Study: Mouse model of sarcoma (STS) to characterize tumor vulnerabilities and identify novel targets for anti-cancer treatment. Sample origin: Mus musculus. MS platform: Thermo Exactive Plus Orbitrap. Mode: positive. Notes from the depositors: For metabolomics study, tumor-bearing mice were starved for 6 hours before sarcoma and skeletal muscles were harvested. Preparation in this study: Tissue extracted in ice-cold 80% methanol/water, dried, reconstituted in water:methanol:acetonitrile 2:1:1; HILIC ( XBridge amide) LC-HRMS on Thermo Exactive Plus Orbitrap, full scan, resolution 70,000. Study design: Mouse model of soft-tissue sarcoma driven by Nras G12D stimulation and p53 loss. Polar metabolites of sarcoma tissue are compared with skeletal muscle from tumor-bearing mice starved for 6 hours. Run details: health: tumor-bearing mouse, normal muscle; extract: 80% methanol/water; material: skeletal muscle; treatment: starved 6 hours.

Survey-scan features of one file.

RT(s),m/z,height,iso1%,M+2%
556,302.905,7.8e4,-,-
556,127.098,5.8e4,-,-
556,167.049,4.7e4,-,-
556,536.837,4.6e4,-,-
556,348.071,4.4e4,-,-
556,152.022,4.2e4,-,-
556,128.071,3.6e4,-,-
556,184.046,3.5e4,-,-
556,102.066,3.4e4,-,-
556,313.144,3.0e4,-,-
556,157.080,3.0e4,-,-
556,91.054,2.7e4,-,-
556,124.087,2.7e4,-,-
557,266.866,4.8e5,-,-
557,282.898,4.2e5,-,-
557,406.911,4.0e5,-,-
557,184.920,3.0e5,-,-
557,348.869,2.5e5,-,-
557,80.951,2.0e5,-,-
557,364.900,1.7e5,-,-
557,260.934,1.7e5,-,-
557,80.954,1.4e5,-,-
557,202.886,1.4e5,-,-
557,216.015,1.4e5,-,-
557,462.878,6.5e4,-,-
557,408.909,4.4e4,-,-
558,488.915,3.1e5,-,-
558,226.931,2.0e5,-,-
558,160.959,1.8e5,-,-
558,594.879,1.4e5,-,-
558,360.959,1.1e5,-,-
558,262.907,9.7e4,-,-
558,676.882,9.0e4,-,-
558,446.904,8.3e4,-,-
558,372.888,7.9e4,-,-
558,602.866,7.7e4,-,-
558,268.922,7.0e4,-,-
558,392.916,6.2e4,-,-
558,684.868,5.0e4,-,-
558,188.954,5.0e4,-,-
